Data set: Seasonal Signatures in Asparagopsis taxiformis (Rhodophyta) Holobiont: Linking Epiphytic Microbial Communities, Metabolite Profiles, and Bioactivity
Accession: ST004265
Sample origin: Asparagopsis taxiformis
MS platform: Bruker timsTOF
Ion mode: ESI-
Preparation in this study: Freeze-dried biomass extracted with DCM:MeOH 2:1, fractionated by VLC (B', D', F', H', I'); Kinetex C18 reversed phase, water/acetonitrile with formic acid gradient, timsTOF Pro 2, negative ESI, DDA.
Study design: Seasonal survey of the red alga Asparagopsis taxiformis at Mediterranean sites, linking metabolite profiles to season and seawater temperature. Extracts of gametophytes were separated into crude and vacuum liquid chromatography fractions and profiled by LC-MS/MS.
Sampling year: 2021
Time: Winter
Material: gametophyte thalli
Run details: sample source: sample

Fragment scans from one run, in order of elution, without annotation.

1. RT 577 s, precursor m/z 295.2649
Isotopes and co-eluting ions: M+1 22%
M/Z | rel. int.
----- | -----
295.2069 | 113
295.2648 | 999

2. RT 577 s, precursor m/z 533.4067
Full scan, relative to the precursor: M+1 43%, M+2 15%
M/Z | rel. int.
----- | -----
126.9049 | 250
435.4220 | 61
473.3833 | 999
474.3889 | 490
475.3618 | 64
475.3857 | 150

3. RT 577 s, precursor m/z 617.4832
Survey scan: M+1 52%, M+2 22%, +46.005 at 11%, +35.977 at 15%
M/Z | rel. int.
----- | -----
171.0996 | 250
363.1797 | 527
363.1893 | 522
364.1855 | 287
531.3729 | 412
532.3748 | 490
533.3848 | 171
601.4528 | 999
602.4484 | 204
617.4785 | 222

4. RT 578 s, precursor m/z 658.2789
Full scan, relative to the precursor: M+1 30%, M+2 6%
M/Z | rel. int.
----- | -----
126.9027 | 999
305.0012 | 879

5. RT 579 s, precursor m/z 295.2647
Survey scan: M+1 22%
M/Z | rel. int.
----- | -----
221.1547 | 80
295.2640 | 999

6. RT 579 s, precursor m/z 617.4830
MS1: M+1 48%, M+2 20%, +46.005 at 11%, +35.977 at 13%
M/Z | rel. int.
----- | -----
363.1861 | 999
364.1801 | 226
531.3734 | 577
532.3670 | 196
532.3831 | 264
601.4488 | 588
601.4804 | 158
602.4529 | 313
617.4868 | 415

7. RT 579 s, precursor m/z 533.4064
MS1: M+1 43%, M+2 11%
M/Z | rel. int.
----- | -----
126.9053 | 96
219.0829 | 51
473.3867 | 999
474.3884 | 327
475.3853 | 158

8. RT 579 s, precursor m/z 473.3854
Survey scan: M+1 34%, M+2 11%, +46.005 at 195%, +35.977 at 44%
M/Z | rel. int.
----- | -----
457.3496 | 201
473.3834 | 999

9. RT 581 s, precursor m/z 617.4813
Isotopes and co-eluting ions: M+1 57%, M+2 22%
M/Z | rel. int.
----- | -----
363.1842 | 647
364.1891 | 210
531.3759 | 999
532.3743 | 400
601.4513 | 987
602.4532 | 421
617.4835 | 518

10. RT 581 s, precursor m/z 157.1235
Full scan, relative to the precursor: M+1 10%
M/Z | rel. int.
----- | -----
157.1256 | 999

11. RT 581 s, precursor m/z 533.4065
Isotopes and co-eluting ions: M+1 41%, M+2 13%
M/Z | rel. int.
----- | -----
126.9048 | 145
219.0824 | 36
473.3860 | 999
474.3885 | 206
475.3894 | 94

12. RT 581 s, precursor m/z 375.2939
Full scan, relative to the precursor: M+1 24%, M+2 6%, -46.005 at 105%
M/Z | rel. int.
----- | -----
375.2458 | 999

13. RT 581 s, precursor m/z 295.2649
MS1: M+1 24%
M/Z | rel. int.
----- | -----
295.2649 | 999

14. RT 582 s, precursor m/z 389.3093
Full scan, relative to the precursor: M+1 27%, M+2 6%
M/Z | rel. int.
----- | -----
329.2843 | 999

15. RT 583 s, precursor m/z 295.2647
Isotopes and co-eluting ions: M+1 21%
M/Z | rel. int.
----- | -----
295.2643 | 999

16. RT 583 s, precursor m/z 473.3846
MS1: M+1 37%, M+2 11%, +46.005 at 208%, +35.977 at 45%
M/Z | rel. int.
----- | -----
473.3850 | 999

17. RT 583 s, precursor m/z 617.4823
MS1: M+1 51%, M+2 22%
M/Z | rel. int.
----- | -----
221.1572 | 236
363.1864 | 862
364.1855 | 334
488.3934 | 261
531.3754 | 686
532.3797 | 527
533.3798 | 253
601.4516 | 999
602.4532 | 386
617.4796 | 600

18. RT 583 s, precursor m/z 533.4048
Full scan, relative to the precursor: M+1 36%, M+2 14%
M/Z | rel. int.
----- | -----
121.0320 | 34
126.9063 | 62
219.0832 | 48
473.3859 | 999
474.3873 | 343
475.3893 | 61

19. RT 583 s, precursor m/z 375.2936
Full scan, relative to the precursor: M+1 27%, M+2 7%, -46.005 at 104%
M/Z | rel. int.
----- | -----
330.2849 | 999

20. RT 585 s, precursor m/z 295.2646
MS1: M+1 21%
M/Z | rel. int.
----- | -----
295.2639 | 999

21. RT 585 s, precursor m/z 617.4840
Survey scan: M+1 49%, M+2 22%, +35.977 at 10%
M/Z | rel. int.
----- | -----
126.9050 | 178
275.1631 | 147
363.1848 | 852
364.1841 | 159
531.3730 | 596
532.3687 | 190
601.4501 | 999
602.4480 | 290
603.4547 | 175
617.4826 | 228

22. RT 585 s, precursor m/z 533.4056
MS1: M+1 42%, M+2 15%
M/Z | rel. int.
----- | -----
126.9052 | 140
312.2892 | 30
473.3858 | 999
474.3878 | 326
475.3935 | 72
487.3658 | 33

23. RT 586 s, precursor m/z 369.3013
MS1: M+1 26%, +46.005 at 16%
M/Z | rel. int.
----- | -----
100.0128 | 999

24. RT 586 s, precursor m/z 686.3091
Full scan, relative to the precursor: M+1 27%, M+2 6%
M/Z | rel. int.
----- | -----
126.9054 | 235
312.2923 | 437
641.5734 | 999
642.5812 | 245

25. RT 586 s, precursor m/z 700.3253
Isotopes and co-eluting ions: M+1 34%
M/Z | rel. int.
----- | -----
312.2914 | 802
313.2844 | 165
313.2957 | 330
369.3009 | 513
370.3050 | 283
476.2776 | 177
496.2833 | 221
516.2919 | 123
641.5720 | 999
642.5791 | 330

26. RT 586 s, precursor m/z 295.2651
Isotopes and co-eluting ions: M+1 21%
M/Z | rel. int.
----- | -----
295.2645 | 999

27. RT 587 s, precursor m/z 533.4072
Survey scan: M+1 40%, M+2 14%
M/Z | rel. int.
----- | -----
126.9051 | 165
473.3857 | 999
474.3880 | 562
475.3875 | 164

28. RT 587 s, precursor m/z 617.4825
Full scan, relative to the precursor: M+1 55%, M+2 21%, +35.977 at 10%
M/Z | rel. int.
----- | -----
126.9061 | 170
363.1844 | 999
364.1880 | 310
531.3733 | 566
532.3782 | 177
601.4557 | 542
602.4421 | 261
603.4573 | 216
617.4846 | 269

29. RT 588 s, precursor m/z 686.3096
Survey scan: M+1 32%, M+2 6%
M/Z | rel. int.
----- | -----
101.0606 | 175
312.2929 | 999
313.2927 | 175
329.2899 | 207
516.2829 | 203
641.5720 | 760
642.5725 | 283

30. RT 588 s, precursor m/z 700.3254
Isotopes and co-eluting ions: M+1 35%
M/Z | rel. int.
----- | -----
312.2912 | 892
313.2934 | 281
369.3023 | 999
370.3034 | 95
456.2728 | 93
476.2709 | 128
496.2836 | 115
641.5386 | 72
641.5735 | 584
642.5778 | 229

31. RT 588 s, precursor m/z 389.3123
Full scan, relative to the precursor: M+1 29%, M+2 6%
M/Z | rel. int.
----- | -----
329.2911 | 999

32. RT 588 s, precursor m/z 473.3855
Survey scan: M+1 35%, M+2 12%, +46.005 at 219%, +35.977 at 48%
M/Z | rel. int.
----- | -----
219.0895 | 115
473.3860 | 999

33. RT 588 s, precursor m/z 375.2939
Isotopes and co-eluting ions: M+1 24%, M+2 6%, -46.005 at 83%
M/Z | rel. int.
----- | -----
243.1392 | 999

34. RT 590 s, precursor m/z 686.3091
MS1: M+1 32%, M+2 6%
M/Z | rel. int.
----- | -----
312.2902 | 999
329.2826 | 356
391.0156 | 235
456.2688 | 379
476.2752 | 442
483.3333 | 276
641.5767 | 850
642.5748 | 310

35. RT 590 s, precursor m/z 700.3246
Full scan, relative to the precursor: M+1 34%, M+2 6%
M/Z | rel. int.
----- | -----
312.2907 | 999
313.2946 | 183
369.3006 | 654
370.3060 | 120
456.2706 | 180
476.2782 | 204
496.2903 | 119
516.2943 | 96
641.5728 | 491
642.5723 | 191

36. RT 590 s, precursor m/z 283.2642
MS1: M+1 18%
M/Z | rel. int.
----- | -----
283.2650 | 999

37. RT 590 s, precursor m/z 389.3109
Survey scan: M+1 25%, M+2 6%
M/Z | rel. int.
----- | -----
329.2883 | 999

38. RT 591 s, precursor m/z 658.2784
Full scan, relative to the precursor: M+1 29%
M/Z | rel. int.
----- | -----
611.3336 | 999
614.3132 | 714

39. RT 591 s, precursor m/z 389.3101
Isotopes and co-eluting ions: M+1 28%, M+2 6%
M/Z | rel. int.
----- | -----
329.2850 | 999

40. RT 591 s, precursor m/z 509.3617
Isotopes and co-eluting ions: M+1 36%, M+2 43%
M/Z | rel. int.
----- | -----
126.9054 | 999

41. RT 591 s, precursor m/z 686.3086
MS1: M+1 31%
M/Z | rel. int.
----- | -----
312.2899 | 897
456.2725 | 271
476.2763 | 223
641.5735 | 999
642.5748 | 295

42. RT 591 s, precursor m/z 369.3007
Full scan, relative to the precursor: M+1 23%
M/Z | rel. int.
----- | -----
235.0791 | 999

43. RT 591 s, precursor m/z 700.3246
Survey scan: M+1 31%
M/Z | rel. int.
----- | -----
312.2902 | 999
313.2947 | 259
369.3022 | 323
476.2744 | 144
477.2780 | 79
496.2802 | 133
516.2881 | 85
540.2702 | 100
641.5767 | 500
642.5757 | 173

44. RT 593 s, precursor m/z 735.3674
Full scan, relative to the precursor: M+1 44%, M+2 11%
M/Z | rel. int.
----- | -----
382.0468 | 46
382.0621 | 67
408.0579 | 76
705.3741 | 108
706.3795 | 68
707.3726 | 243
707.4198 | 50
708.3750 | 97
733.3694 | 487
735.3663 | 999

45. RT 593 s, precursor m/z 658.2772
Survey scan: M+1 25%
M/Z | rel. int.
----- | -----
126.9086 | 980
158.9456 | 814
284.2594 | 777
488.2566 | 999

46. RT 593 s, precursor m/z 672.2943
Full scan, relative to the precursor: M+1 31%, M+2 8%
M/Z | rel. int.
----- | -----
283.2799 | 239
284.2595 | 999
468.2483 | 216
469.2530 | 250

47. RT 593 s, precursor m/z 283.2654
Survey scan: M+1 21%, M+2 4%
M/Z | rel. int.
----- | -----
159.4733 | 25
283.2647 | 999

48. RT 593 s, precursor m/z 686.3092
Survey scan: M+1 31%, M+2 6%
M/Z | rel. int.
----- | -----
312.2911 | 999
313.2918 | 380
329.2842 | 136
391.0233 | 223
476.2720 | 417
496.2780 | 142
501.7674 | 163
641.5706 | 685
642.5757 | 238

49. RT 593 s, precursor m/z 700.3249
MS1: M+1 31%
M/Z | rel. int.
----- | -----
305.0021 | 119
312.2917 | 999
313.2957 | 171
369.3024 | 77
476.2790 | 213
496.2811 | 124
497.2873 | 92
516.2891 | 128
641.5723 | 371
642.5724 | 110

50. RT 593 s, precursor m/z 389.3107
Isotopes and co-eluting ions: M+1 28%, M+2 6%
M/Z | rel. int.
----- | -----
329.2861 | 999

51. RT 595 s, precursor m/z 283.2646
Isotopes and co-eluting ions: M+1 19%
M/Z | rel. int.
----- | -----
282.8747 | 5
283.2648 | 999

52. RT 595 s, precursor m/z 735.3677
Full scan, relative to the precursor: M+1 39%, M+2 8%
M/Z | rel. int.
----- | -----
285.2961 | 76
380.0607 | 81
382.0622 | 81
410.0577 | 91
705.3820 | 116
706.3812 | 116
707.3784 | 277
708.3785 | 86
733.3712 | 498
735.3674 | 999

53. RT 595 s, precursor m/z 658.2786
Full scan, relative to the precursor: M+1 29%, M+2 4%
M/Z | rel. int.
----- | -----
126.9046 | 936
284.2606 | 587
312.2919 | 999

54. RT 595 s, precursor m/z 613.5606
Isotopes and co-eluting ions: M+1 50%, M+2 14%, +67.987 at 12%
M/Z | rel. int.
----- | -----
283.2648 | 999
284.2674 | 165

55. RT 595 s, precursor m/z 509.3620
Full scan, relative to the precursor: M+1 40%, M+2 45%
M/Z | rel. int.
----- | -----
126.9044 | 999

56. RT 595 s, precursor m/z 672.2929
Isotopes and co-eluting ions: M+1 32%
M/Z | rel. int.
----- | -----
284.2597 | 999
468.2566 | 215
488.2534 | 383
594.3215 | 232
613.3320 | 302

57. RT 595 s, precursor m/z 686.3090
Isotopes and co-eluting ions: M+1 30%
M/Z | rel. int.
----- | -----
312.2926 | 999
456.2671 | 185
476.2739 | 264
477.2705 | 170
496.2839 | 270
516.2845 | 152
641.5794 | 378

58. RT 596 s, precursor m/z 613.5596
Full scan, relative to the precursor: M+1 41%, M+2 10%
M/Z | rel. int.
----- | -----
283.2648 | 999
284.2675 | 167

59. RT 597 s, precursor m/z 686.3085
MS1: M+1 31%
M/Z | rel. int.
----- | -----
126.9033 | 145
283.2635 | 100
312.2918 | 999
313.2925 | 105
321.1072 | 69
476.2789 | 124
496.2801 | 145
516.2833 | 94
641.5762 | 214
642.5710 | 114

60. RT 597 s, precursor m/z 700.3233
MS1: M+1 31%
M/Z | rel. int.
----- | -----
264.9946 | 61
312.2909 | 999
313.3001 | 101
369.2979 | 74
456.2724 | 77
476.2776 | 154
496.2831 | 91
516.2896 | 143
641.5750 | 426
642.5700 | 87
